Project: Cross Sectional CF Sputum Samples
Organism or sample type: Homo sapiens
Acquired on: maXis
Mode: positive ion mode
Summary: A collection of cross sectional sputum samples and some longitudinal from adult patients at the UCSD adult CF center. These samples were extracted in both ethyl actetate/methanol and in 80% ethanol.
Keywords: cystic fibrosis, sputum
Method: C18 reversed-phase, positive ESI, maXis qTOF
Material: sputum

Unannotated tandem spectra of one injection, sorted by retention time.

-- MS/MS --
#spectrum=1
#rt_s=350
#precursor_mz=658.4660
134.9976 10
215.1244 11
244.2639 100
245.2689 17
267.1668 10
301.8589 11
378.1784 11
384.9424 11
388.0142 12
475.2708 10
491.1900 10
526.8999 11
569.1859 9
591.9512 10

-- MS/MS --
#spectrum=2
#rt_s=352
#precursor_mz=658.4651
122.0586 13
244.1441 11
244.2630 100
244.2979 16
323.2880 13
328.8988 15
419.0286 11
437.1823 11
449.2275 11
465.7500 13
480.9390 16
497.8211 12
556.4526 13
617.5617 12

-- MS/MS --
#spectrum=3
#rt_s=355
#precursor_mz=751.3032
135.0102 13
285.1454 12
326.2721 10
367.2100 11
395.9683 13
409.1702 11
415.2160 11
437.1938 100
438.1926 35
439.2014 12
543.1772 13
586.1324 11
654.3290 12
710.3686 13

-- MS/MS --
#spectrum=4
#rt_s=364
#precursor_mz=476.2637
81.0296 16
107.0824 28
119.0844 100
120.0884 15
120.9214 12
135.0045 16
135.0798 30
141.0885 15
159.0753 13
195.1237 14
211.0909 14
260.7943 17
281.1347 16
363.0846 17

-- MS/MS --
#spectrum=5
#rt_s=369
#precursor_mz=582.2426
80.9528 11
120.0749 11
129.0660 13
161.0222 13
162.0505 10
166.0940 10
210.9353 11
242.9345 11
339.3018 10
385.8327 11
437.1939 100
438.1936 52
439.2092 18
471.2970 11

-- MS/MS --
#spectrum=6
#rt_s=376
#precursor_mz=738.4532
120.0792 8
150.1091 8
187.1541 10
243.1296 8
250.1602 8
274.0933 9
324.9272 8
335.2092 8
351.2993 8
385.0792 9
437.1902 100
438.1938 37
633.2965 10
736.5123 10

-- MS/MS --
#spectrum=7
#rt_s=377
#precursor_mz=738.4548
184.0754 10
212.1031 8
229.1010 9
230.0739 9
325.2491 8
327.2137 9
333.9327 9
339.6531 10
386.2111 9
436.4394 9
437.1924 100
438.1941 24
439.1907 13
439.2472 9

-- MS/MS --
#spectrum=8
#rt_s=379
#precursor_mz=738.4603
151.0067 10
195.1377 10
268.9210 9
321.1361 10
321.2373 10
323.0556 9
323.1806 10
398.9210 9
437.1923 100
438.1943 38
439.1968 24
468.0996 10
520.1409 9
533.0645 9

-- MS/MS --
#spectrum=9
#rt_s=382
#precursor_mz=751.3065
55.0146 10
184.0667 13
206.9011 11
263.8889 9
281.1519 18
331.0263 9
337.1037 57
338.1053 18
338.3091 16
339.3055 9
437.1927 100
438.1992 17
439.1998 22
529.0430 9

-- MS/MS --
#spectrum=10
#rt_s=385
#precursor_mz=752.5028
106.9631 10
116.9218 11
224.1510 9
323.0556 9
337.1020 39
338.1121 14
338.3032 51
339.3087 15
437.1910 100
437.2661 16
438.1993 30
439.2013 11
618.2183 9
679.1202 11

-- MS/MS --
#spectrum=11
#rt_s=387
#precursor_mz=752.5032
80.9437 10
304.8642 9
325.8843 9
336.9581 10
337.1058 34
338.1086 9
338.3011 46
339.3013 11
436.1899 10
437.1915 100
438.1945 44
438.2683 10
439.1977 9
479.1877 9

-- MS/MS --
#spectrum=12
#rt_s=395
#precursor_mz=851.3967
132.9841 13
164.0912 9
200.8606 8
327.7855 9
389.1347 8
437.1329 8
437.1910 100
438.1960 39
497.8163 8
518.3219 13
538.6830 8
648.7927 9
722.9009 9
807.9886 10

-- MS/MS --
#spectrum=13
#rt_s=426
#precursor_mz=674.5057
87.0444 21
180.9032 20
184.0756 100
237.1075 15
243.2226 16
296.1975 15
310.9340 16
339.1880 17
342.1712 17
355.1626 17
365.1447 19
381.2851 15
391.0669 24
501.3315 17

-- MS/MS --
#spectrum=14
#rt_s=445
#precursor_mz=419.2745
97.0399 10
98.9823 9
125.0015 11
196.9188 12
199.1148 10
203.0500 11
239.0518 9
250.8017 9
250.9812 9
268.2595 8
294.1444 8
333.1808 10
345.9909 8
419.2772 100

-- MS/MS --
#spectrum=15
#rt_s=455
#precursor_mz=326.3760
122.1026 11
177.1184 13
182.0923 13
186.2205 69
187.2247 18
239.1474 11
240.2770 11
246.1924 12
249.1425 12
264.2570 12
286.3049 12
291.0640 10
292.1095 10
326.3752 100

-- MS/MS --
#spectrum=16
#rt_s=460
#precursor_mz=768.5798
151.1485 8
184.0723 100
219.0996 11
256.8160 8
269.2211 10
283.1183 9
329.3893 9
337.1024 8
405.9197 9
438.3103 7
510.2909 10
563.5373 8
591.0376 9
596.2638 8

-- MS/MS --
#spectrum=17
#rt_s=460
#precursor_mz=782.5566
120.9652 14
167.1022 14
184.0717 100
185.1145 14
192.0785 13
221.9365 14
308.9460 14
313.2623 14
317.2118 13
337.1116 15
507.4344 13
578.5149 13
724.5034 13
728.6640 13

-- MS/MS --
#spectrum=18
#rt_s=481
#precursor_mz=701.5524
86.0972 9
135.0036 12
184.0718 100
186.0763 9
207.0380 11
249.8676 12
254.8191 9
256.8158 10
308.2612 9
308.2969 19
330.0243 11
375.2955 9
406.9373 9
439.2843 10

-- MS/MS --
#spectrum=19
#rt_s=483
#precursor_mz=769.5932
98.9866 5
104.1063 5
124.9985 10
164.0073 5
184.0723 100
185.0748 7
262.9563 6
319.9226 5
331.2681 6
536.2778 5
598.7908 5
664.5699 5
709.5037 9
767.5759 6

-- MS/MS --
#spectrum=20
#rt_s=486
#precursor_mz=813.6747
123.1218 7
154.0462 7
184.0730 100
186.0733 7
207.9968 15
215.0812 7
260.9391 7
308.3036 7
337.2771 11
339.2839 16
397.3585 10
506.8572 7
632.6466 8
793.6411 7

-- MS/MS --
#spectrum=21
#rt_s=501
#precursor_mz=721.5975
86.0975 11
111.1149 8
117.9130 7
125.0040 8
135.0094 10
145.8653 7
174.2205 8
183.8027 10
184.0718 100
185.0811 7
270.9710 7
314.9963 7
344.0460 7
394.3344 11

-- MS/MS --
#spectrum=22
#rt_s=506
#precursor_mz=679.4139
86.0972 16
169.0866 16
184.0709 83
226.9395 13
244.8527 14
325.2064 14
360.0416 14
375.2070 16
427.1407 14
473.2531 15
522.9054 15
523.1054 17
677.4178 18
679.4157 100

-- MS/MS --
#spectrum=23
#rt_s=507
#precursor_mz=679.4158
176.0671 10
184.0716 33
189.1119 5
205.1206 6
207.1270 6
267.1411 6
268.1286 5
323.1829 7
325.2088 6
353.2652 6
417.1855 5
435.1823 7
502.1733 6
679.4156 100

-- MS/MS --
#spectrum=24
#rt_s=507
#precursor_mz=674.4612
163.1125 27
184.0756 38
267.1213 55
268.1261 25
323.1833 100
415.1735 43
416.1731 20
433.1783 28
434.1865 27
471.2373 20
472.2460 19
490.2362 19
527.2958 38
545.3035 22

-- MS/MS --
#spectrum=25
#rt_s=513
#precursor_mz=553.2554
82.9413 6
83.0516 6
119.0895 7
177.0762 5
185.0984 6
196.8773 6
205.1007 6
206.8953 6
247.9798 6
386.1841 6
419.1797 13
420.1848 6
551.3544 6
553.2549 100

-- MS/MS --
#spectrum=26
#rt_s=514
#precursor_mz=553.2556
117.9605 10
158.1019 10
162.0455 9
185.2365 8
212.2135 10
234.1539 10
280.8188 8
312.2925 9
419.1741 15
425.2540 8
490.0154 9
511.6177 10
529.4915 9
553.2533 100

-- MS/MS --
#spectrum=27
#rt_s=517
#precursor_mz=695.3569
147.0728 10
184.0733 14
221.0342 12
322.1381 10
370.2335 14
387.0360 11
393.0789 11
525.1843 33
548.3278 12
581.2382 82
582.2454 17
637.3034 100
638.3039 31
659.2809 31

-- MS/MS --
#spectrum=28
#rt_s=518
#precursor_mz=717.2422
104.1079 9
135.0046 10
184.0726 100
326.0282 10
351.8137 9
397.9053 10
455.8846 9
482.3571 10
519.2586 13
579.7014 11
659.2855 41
660.2909 19
661.3057 10
717.2353 15

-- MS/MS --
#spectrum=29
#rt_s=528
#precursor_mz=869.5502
90.9733 9
165.1142 10
184.0706 12
189.8371 10
246.0085 9
246.9386 9
328.9027 9
351.8810 9
494.5757 9
538.3702 9
553.2538 100
554.2589 51
557.2452 9
715.2844 9

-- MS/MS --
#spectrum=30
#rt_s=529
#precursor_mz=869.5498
147.0222 11
173.1172 10
184.0684 10
309.2708 9
337.1048 23
468.8699 10
480.3071 9
553.2546 100
554.2557 23
554.3290 10
555.2576 10
557.2465 12
865.5273 9
869.5382 13

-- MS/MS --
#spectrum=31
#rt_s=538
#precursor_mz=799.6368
118.0230 5
124.9977 6
146.9804 6
184.0726 100
185.0759 12
234.1080 4
265.2695 4
737.5325 8
795.6127 4
796.5389 4

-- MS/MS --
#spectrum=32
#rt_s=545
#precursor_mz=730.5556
116.0124 8
161.9822 8
181.9772 9
184.0725 100
185.0797 8
187.0890 8
218.9175 10
307.9270 8
338.2765 8
339.2881 19
392.2973 8
481.3584 7
589.5750 8
676.3018 15

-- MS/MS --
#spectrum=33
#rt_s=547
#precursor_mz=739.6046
112.0364 11
184.0713 49
227.0773 11
254.0486 11
282.2691 14
380.9161 12
381.2942 100
382.2940 23
385.0632 12
385.2369 21
544.2062 12
549.4638 12
551.3760 11
553.1559 11

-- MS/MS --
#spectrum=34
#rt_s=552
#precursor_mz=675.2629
140.0683 10
184.0749 22
198.9975 11
245.2298 10
319.2301 10
407.1432 43
408.1425 27
523.3659 10
543.1605 15
597.2141 12
599.2230 33
654.2883 16
655.3002 15
675.2640 100

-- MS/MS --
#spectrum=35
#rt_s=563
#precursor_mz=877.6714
98.9824 15
184.0727 100
185.0787 37
212.0886 19
255.0510 18
424.8925 15
471.1160 16
474.0972 16
808.5715 19
815.5930 21
818.6285 17
820.6089 16
874.6748 17
875.6744 17

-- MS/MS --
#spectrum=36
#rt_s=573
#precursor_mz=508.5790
85.0638 13
109.9777 14
214.1346 15
223.1227 12
243.2846 12
254.2451 14
255.2480 13
282.2861 12
300.3104 15
356.4375 14
418.6585 12
505.3409 12
506.5125 13
508.5768 100

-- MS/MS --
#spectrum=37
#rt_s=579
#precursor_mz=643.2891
104.1144 12
135.0208 10
189.1091 10
216.9218 11
236.9851 11
265.1692 16
416.2501 10
535.3255 10
557.7621 9
583.4037 11
591.6519 10
623.3115 10
628.5680 11
643.2922 100

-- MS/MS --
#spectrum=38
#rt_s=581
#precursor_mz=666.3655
271.2007 16
280.1189 16
309.2830 19
311.2882 15
316.2916 16
335.1805 18
336.1739 19
433.1513 19
509.1813 48
511.1901 19
524.4884 15
621.3123 100
622.3124 62
623.3203 22

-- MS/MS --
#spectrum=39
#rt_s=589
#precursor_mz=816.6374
81.0672 12
133.0861 25
175.1316 13
184.0730 100
184.8925 13
190.0147 13
193.0962 12
207.9950 12
221.1432 13
268.1552 12
339.2937 14
349.8620 11
455.9342 10
814.6188 14

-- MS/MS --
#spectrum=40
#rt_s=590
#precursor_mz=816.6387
124.9968 10
133.0841 17
134.0913 10
177.1121 20
184.0724 100
185.0756 24
206.8979 11
420.8941 11
476.6801 12
547.9922 11
565.3410 11
572.9528 12
620.4595 10
759.5312 12

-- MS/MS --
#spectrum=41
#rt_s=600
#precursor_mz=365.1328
90.9734 72
116.0531 72
124.0833 71
149.0906 45
162.9984 80
184.8888 100
198.9999 41
219.1882 69
243.0059 35
257.1033 41
277.1431 62
295.0938 49
349.1866 60
363.2437 36

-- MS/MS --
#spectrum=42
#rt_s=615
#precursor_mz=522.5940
82.9449 53
102.0920 54
104.0111 52
158.9654 50
216.9308 51
234.0201 50
253.1090 56
270.3125 67
278.8634 56
285.3005 53
319.0668 53
324.0646 52
520.3553 56
520.5804 100

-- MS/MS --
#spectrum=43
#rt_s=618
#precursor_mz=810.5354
125.0995 13
144.0725 15
146.9817 13
152.1597 16
181.1233 36
184.0717 46
185.0822 16
199.1336 68
200.1358 22
256.8641 15
397.2514 28
400.7301 14
807.6926 14
810.5284 100

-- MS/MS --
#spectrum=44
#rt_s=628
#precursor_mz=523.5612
104.0051 34
131.0743 34
181.0159 32
270.2744 50
270.3173 45
284.2908 35
285.2919 46
363.3281 34
401.1963 36
430.2787 32
492.5447 37
517.6290 37
521.5858 49
523.5650 100

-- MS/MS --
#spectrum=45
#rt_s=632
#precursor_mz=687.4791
72.9919 13
90.9731 13
97.0751 14
164.9402 12
173.1203 12
195.0931 12
280.8380 12
334.9103 12
391.9002 12
493.3903 20
515.3692 21
516.2939 12
674.0681 12
687.4789 100

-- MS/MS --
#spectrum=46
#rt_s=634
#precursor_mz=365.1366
90.9730 100
123.0733 89
134.9977 74
158.9652 97
162.9931 100
178.1040 68
181.7840 92
184.8874 76
186.1845 70
222.1291 68
223.1346 79
226.8889 61
226.9458 82
319.1978 55

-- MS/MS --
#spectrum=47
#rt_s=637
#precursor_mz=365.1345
80.9455 100
83.9836 99
162.0501 86
175.0369 94
184.1203 58
218.1000 83
232.1075 62
249.8989 67
265.1299 51
276.1214 89
280.1222 51
282.3130 83
349.1894 74
363.1753 74

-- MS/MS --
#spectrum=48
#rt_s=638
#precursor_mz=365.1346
77.0394 79
85.1078 64
90.9732 66
104.0089 49
163.0041 69
184.1663 61
184.8912 69
218.0796 45
231.0579 61
236.0218 67
268.0806 45
282.3135 100
305.1282 47
360.1512 51

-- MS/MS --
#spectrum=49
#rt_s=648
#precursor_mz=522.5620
90.9755 13
112.0365 12
135.0022 23
158.9585 16
180.8951 11
184.9792 12
190.9022 14
213.9832 14
228.2232 13
270.2787 17
271.3159 12
283.2626 12
443.2391 16
522.5593 100

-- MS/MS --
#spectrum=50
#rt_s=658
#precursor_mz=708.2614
184.0710 17
264.8515 20
352.8940 21
437.8562 18
607.3820 19
607.4898 18
663.4530 29
664.4351 38
667.2362 100
668.2326 51
669.2277 76
670.2351 22
685.2415 21
708.2625 42

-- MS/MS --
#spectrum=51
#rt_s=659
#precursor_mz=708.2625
291.9769 15
329.0177 15
526.6536 15
607.4807 15
608.4266 15
637.4150 15
663.4556 17
664.4581 18
667.2314 100
668.2462 35
669.2331 46
685.2332 16
687.2502 21
708.2672 40

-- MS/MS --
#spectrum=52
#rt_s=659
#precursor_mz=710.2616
132.9864 13
139.0793 13
217.9975 15
333.0759 17
477.2882 14
607.3905 19
630.2931 15
651.5405 14
663.4449 14
667.2331 100
668.2306 35
669.2264 43
670.2329 31
671.2205 17

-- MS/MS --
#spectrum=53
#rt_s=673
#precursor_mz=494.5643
82.9429 16
103.0157 16
133.0894 17
175.1342 16
183.1020 16
184.9844 18
190.0202 16
213.9772 13
233.0290 15
242.2832 14
248.8503 14
299.1569 13
347.2010 14
494.5592 100

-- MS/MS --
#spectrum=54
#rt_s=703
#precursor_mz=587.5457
89.0588 8
104.0054 8
135.0044 8
147.0139 8
162.9970 11
168.9936 10
172.0387 8
176.0668 10
196.8643 8
226.9523 8
254.9143 9
299.7901 8
460.3896 8
587.5486 100

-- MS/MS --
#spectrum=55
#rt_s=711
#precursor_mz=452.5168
87.9743 10
104.0131 12
111.0813 8
115.0701 10
162.9958 11
163.0263 10
170.0319 10
189.1120 9
230.2492 8
268.0974 9
369.8248 8
409.1348 8
450.3640 8
452.5182 100

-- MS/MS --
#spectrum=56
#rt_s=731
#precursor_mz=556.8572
90.9749 52
104.0066 31
134.0174 29
147.0122 30
158.9642 100
216.9243 45
226.9512 59
229.0132 30
233.9795 33
250.9178 30
284.2693 36
302.9160 30
496.5255 30
509.5443 44

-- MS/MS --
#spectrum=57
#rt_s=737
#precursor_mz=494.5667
73.8899 11
90.9780 12
147.0191 11
151.0144 12
158.9645 13
162.9986 17
195.9722 12
230.9870 16
233.0289 12
242.8424 12
265.2214 11
310.8294 11
324.8940 11
494.5659 100

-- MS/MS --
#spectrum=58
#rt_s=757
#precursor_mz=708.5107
216.9199 6
495.2634 47
496.2687 16
497.2772 5
551.3273 84
552.3298 21
553.3358 5
607.3898 100
608.3931 53
609.3903 9
663.4513 78
664.4536 35
665.4557 17
666.4606 5

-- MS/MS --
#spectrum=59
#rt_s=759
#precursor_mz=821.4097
90.9810 10
133.0898 11
156.1129 10
158.0933 15
158.1293 19
160.0913 19
162.0996 18
174.9427 11
400.8377 11
448.1544 11
685.4318 100
685.5271 14
686.4369 38
687.4351 23

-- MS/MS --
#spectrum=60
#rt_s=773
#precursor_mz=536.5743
80.9476 15
90.9811 16
162.9933 27
184.9744 15
206.8929 23
242.8482 15
247.1546 16
272.2868 17
282.2784 87
282.3235 18
284.2934 16
299.3073 24
354.3360 17
536.5775 100

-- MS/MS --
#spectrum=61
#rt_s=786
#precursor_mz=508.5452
90.9773 16
135.0072 19
137.0056 16
162.9985 15
164.9203 17
176.0674 14
215.0815 15
215.1340 19
254.2966 17
272.9892 16
284.3244 15
396.7570 17
492.5581 14
508.5418 100

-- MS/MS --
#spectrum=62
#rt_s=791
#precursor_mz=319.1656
135.0901 12
150.0605 11
203.9124 11
213.1099 70
236.1003 13
237.1124 37
238.1041 25
239.1125 13
272.1813 13
278.1450 12
289.1241 12
302.1322 14
302.1806 11
319.1644 100
